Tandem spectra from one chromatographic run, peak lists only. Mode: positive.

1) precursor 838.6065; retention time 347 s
184.0732 (11)
780.5519 (100)
838.6037 (24)

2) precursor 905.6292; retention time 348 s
341.3052 (4)
342.3091 (3)
627.5352 (20)
628.5385 (100)
888.5697 (20)

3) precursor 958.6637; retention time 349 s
133.0854 (1)
307.2622 (1)
309.2807 (21)
310.2850 (1)
331.1725 (1)
419.2304 (1)
547.4086 (1)
696.5382 (1)
703.5732 (2)
722.5493 (1)
725.5635 (3)
726.5573 (2)
728.5542 (1)
806.5735 (1)
814.5325 (1)
830.5505 (1)
859.4886 (1)
941.6012 (1)
950.1523 (13)
950.6488 (1)
951.8080 (1)
955.2258 (1)
955.5963 (1)
958.6668 (100)

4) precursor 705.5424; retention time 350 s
184.0732 (100)
185.0762 (38)
186.0774 (18)
687.5661 (5)

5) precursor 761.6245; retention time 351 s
184.0730 (25)
703.5736 (100)

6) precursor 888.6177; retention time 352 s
184.0724 (9)
628.5356 (15)
830.5676 (100)
888.6123 (27)

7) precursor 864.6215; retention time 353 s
184.0729 (10)
806.5671 (100)
864.6136 (27)

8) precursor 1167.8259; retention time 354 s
309.2794 (1)
645.4826 (1)
666.4803 (3)
725.5540 (30)
726.5581 (5)
727.5693 (1)
731.4531 (1)
745.4656 (2)
766.5302 (2)
767.5372 (1)
768.5388 (2)
769.4705 (2)
769.5438 (2)
770.5569 (1)
778.5326 (3)
782.5652 (2)
783.5717 (2)
784.5833 (2)
790.5266 (3)
802.5277 (2)
803.5367 (3)
804.5500 (13)
805.5496 (2)
806.5652 (2)
807.5609 (1)
828.5488 (15)
829.5526 (4)
1167.8213 (100)

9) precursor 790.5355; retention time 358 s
146.9820 (1)
184.0732 (4)
369.3500 (5)
404.3905 (2)
585.4849 (1)
607.4716 (12)
731.4625 (14)
732.5550 (1)
751.5685 (1)
788.0203 (1)
790.5422 (100)

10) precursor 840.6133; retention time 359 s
184.0731 (20)
657.4826 (6)
781.4760 (7)
782.5671 (100)

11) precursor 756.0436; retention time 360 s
184.0736 (100)
502.3312 (3)
573.4852 (4)
696.4628 (3)
697.4761 (5)
756.0455 (79)

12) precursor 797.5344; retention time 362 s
184.0724 (46)
185.0764 (14)
186.0776 (9)
583.4689 (12)
645.4821 (15)
707.4620 (15)
738.4587 (7)
739.5679 (11)
766.5338 (100)
769.4776 (18)
770.5671 (3)
778.5308 (3)
781.5481 (4)
790.5340 (7)
795.0380 (3)

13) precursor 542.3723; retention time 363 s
133.0841 (5)
180.9894 (5)
196.9768 (8)
222.9879 (14)
225.0045 (30)
235.0233 (28)
237.0451 (6)
241.1086 (6)
253.0379 (21)
283.2689 (5)
477.2718 (8)
495.2959 (6)
507.3378 (100)
507.4445 (11)
524.3536 (8)
525.3572 (22)
542.3744 (56)

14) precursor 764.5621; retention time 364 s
184.0737 (31)
579.5339 (11)
623.5018 (100)
706.5419 (22)

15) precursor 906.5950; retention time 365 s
184.0737 (4)
629.5488 (100)
806.5662 (18)
807.5779 (14)
862.5145 (4)
889.5796 (16)

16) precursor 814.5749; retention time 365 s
184.0723 (13)
478.3245 (1)
550.3363 (1)
629.5441 (5)
673.5144 (3)
756.5538 (3)
756.5867 (1)
784.5533 (1)
806.5648 (21)
811.9401 (1)
814.5662 (100)

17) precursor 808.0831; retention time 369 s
124.9998 (4)
184.0730 (100)
185.0764 (16)

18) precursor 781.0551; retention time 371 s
86.0971 (1)
125.0015 (2)
146.9821 (4)
184.0731 (41)
185.0772 (4)
469.8062 (2)
478.3268 (5)
550.3253 (4)
575.5062 (7)
579.5338 (2)
597.4835 (26)
598.4850 (6)
623.5045 (2)
652.9321 (2)
696.4663 (3)
721.4770 (29)
722.4768 (9)
751.5256 (2)
754.5184 (2)
755.5272 (2)
758.5645 (9)
759.5732 (8)
760.5767 (11)
761.5752 (7)
762.5893 (2)
769.0432 (2)
778.5405 (2)
781.0519 (100)

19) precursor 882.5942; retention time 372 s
184.0728 (11)
605.5483 (29)
782.5677 (12)
783.5702 (11)
865.5757 (3)
882.5961 (100)

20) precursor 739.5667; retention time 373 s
371.2289 (1)
427.3095 (1)
556.5031 (14)
680.4970 (26)
722.5895 (1)
739.5703 (100)

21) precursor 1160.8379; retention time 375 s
184.0723 (7)
721.4832 (4)
722.4742 (3)
745.4672 (4)
758.5677 (54)
759.5685 (26)
780.5474 (76)
781.5550 (35)
782.5681 (29)
783.5659 (14)
804.5487 (47)
805.5494 (27)
1160.8391 (100)

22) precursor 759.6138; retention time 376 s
86.0983 (5)
125.0000 (10)
184.0726 (100)
184.8559 (3)
184.9622 (5)
185.0750 (37)
497.3419 (4)
757.1514 (17)

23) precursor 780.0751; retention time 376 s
184.0727 (45)
185.0759 (5)
575.5027 (3)
579.5355 (4)
597.4843 (14)
721.4771 (23)
758.5686 (68)
759.5711 (100)
760.5714 (57)

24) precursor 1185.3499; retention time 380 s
184.0722 (3)
647.4947 (2)
721.4662 (3)
722.4780 (2)
745.4734 (1)
758.5649 (20)
759.5562 (1)
759.5846 (1)
771.5031 (2)
772.5003 (4)
780.5492 (39)
781.5529 (20)
782.5677 (22)
783.5729 (3)
784.5859 (2)
804.5496 (24)
805.5284 (1)
806.5640 (7)
807.5574 (2)
808.5816 (18)
809.6006 (1)
820.5810 (4)
828.5634 (2)
830.5638 (35)
831.5618 (12)
832.5710 (5)
854.5490 (2)
1185.3389 (100)

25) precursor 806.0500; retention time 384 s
146.9794 (4)
184.0726 (100)
185.0737 (3)
598.4836 (3)
621.4863 (5)
622.4908 (12)
623.5004 (21)
647.5007 (5)
745.4692 (5)
746.4759 (13)
747.4874 (31)
747.5704 (10)
759.5732 (3)
760.5731 (6)
771.4874 (3)
780.5442 (22)
781.5515 (13)
781.5801 (3)
782.5771 (3)
784.5801 (70)
785.5875 (96)
786.5864 (51)
804.5458 (13)
806.0554 (30)

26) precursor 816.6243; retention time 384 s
184.0727 (13)
758.5675 (100)

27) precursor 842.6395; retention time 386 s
184.0730 (11)
659.4987 (7)
783.4910 (9)
784.5818 (100)

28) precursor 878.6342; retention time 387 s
184.0721 (11)
820.5818 (100)
878.6328 (27)

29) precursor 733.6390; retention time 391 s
184.0732 (100)
185.0764 (32)
186.0777 (14)
715.6020 (5)

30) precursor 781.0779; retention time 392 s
146.9816 (8)
184.0730 (74)
309.2821 (6)
570.5328 (8)
575.5004 (14)
597.4827 (50)
598.5038 (18)
639.5090 (5)
639.5375 (6)
647.5041 (21)
694.5062 (15)
695.5271 (11)
721.4745 (59)
722.4745 (16)
731.6089 (45)
746.5962 (4)
748.5073 (8)
753.5817 (100)
754.5969 (21)
755.6002 (5)
758.5657 (20)
759.5692 (29)
760.5582 (4)
760.5902 (11)
766.5798 (6)
771.4587 (7)
772.5841 (26)
781.0765 (66)

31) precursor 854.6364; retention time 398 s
184.0732 (11)
796.5842 (100)
854.6342 (38)

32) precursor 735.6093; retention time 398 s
125.0001 (4)
184.0731 (100)
185.0763 (36)
733.2224 (6)

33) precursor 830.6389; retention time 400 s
184.0729 (16)
647.4973 (7)
771.4916 (9)
772.5827 (100)

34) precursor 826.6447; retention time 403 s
184.0729 (23)
766.5930 (9)
768.5895 (100)
794.5996 (5)
818.5883 (4)

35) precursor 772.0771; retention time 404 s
184.0743 (60)
185.0776 (4)
504.3394 (4)
599.4981 (12)
600.5003 (6)
723.4919 (17)
724.5020 (9)
760.5833 (100)
761.5891 (98)
772.0761 (36)

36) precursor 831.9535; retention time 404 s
184.0735 (47)
185.0774 (5)
744.5817 (9)
773.5630 (4)
773.6019 (3)
810.6003 (62)
811.6023 (100)
812.5738 (4)
812.6092 (32)

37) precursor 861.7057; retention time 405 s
184.0727 (36)
185.0761 (3)
760.5821 (100)
761.5837 (4)

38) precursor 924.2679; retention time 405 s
184.0697 (2)
185.0703 (1)
221.0829 (1)
223.0663 (2)
267.0003 (2)
281.0493 (7)
297.0804 (2)
341.0162 (8)
355.0710 (26)
371.1038 (13)
371.1271 (1)
415.0376 (2)
429.0904 (16)
445.1249 (12)
503.1302 (2)
519.1347 (3)
577.1226 (2)
577.1390 (1)
651.1335 (1)
797.5071 (1)
835.6099 (3)
836.6108 (12)
837.5928 (1)
837.6196 (5)
856.5705 (2)
889.1804 (1)
889.2352 (11)
924.2660 (100)

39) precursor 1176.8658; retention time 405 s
184.0738 (15)
649.5085 (5)
650.5125 (3)
723.4954 (5)
734.5469 (2)
758.5486 (4)
758.5914 (9)
759.5596 (6)
760.5858 (75)
761.5837 (26)
762.5715 (3)
782.5629 (47)
783.5545 (17)
783.5836 (11)
786.5750 (3)
786.6093 (3)
810.6000 (15)
811.5901 (10)
831.5414 (3)
832.5771 (25)
832.6219 (3)
833.5668 (8)
833.6024 (9)
834.5769 (10)
834.6047 (23)
835.5908 (3)
1176.8636 (100)

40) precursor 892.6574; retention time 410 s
184.0736 (11)
506.3543 (3)
526.3253 (8)
832.5812 (4)
834.5977 (100)

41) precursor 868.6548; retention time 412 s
184.0728 (11)
810.5987 (100)
868.6500 (24)

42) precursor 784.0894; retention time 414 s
184.0722 (100)
185.0782 (9)
760.5964 (3)
780.5399 (3)
781.5405 (4)
782.5765 (3)

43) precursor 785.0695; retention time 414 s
124.9988 (7)
184.0729 (100)
185.0773 (10)
760.5865 (23)
761.5787 (8)
782.5576 (7)
783.5604 (14)
785.0715 (13)

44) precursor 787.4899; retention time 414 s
86.0979 (3)
125.0000 (8)
184.0725 (100)
185.0750 (38)
525.3734 (4)
785.0895 (15)

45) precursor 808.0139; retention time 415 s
184.0732 (51)
185.0762 (7)
749.5030 (4)
786.5989 (77)
787.6020 (100)
788.6063 (47)

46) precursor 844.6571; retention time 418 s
184.0731 (10)
786.5981 (100)
844.6517 (21)

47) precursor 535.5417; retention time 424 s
252.2678 (10)
253.2716 (10)
264.2690 (96)
265.2724 (100)
282.2797 (14)
283.2825 (15)
505.5165 (7)
517.5172 (27)

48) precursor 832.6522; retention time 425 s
146.9818 (4)
184.0738 (6)
627.5320 (7)
649.5157 (90)
773.5085 (100)
774.5982 (14)

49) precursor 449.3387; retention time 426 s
59.0633 (57)
283.1146 (2)
350.3363 (5)
366.2210 (2)
449.3385 (100)

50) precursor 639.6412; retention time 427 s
88.1133 (49)
264.2677 (6)
516.5154 (2)
534.5250 (20)
552.5358 (9)
639.6406 (100)

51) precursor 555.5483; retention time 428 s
264.2688 (14)
265.2711 (31)
266.2755 (23)
267.2794 (8)
283.2841 (4)
284.2894 (3)
507.5262 (4)
519.5237 (7)
535.5318 (8)
537.5336 (100)
555.5475 (21)

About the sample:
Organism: Rattus norvegicus
Run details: material: plasma; sex: Male; method: RP LC-QTOF; time: 4 week of age; treatment: untrained control; strain: low capacity runner (LCR)
Title: Metabolomics Workbench ST000759 - GNPS - Age and exercise effect on metabolomics in rats
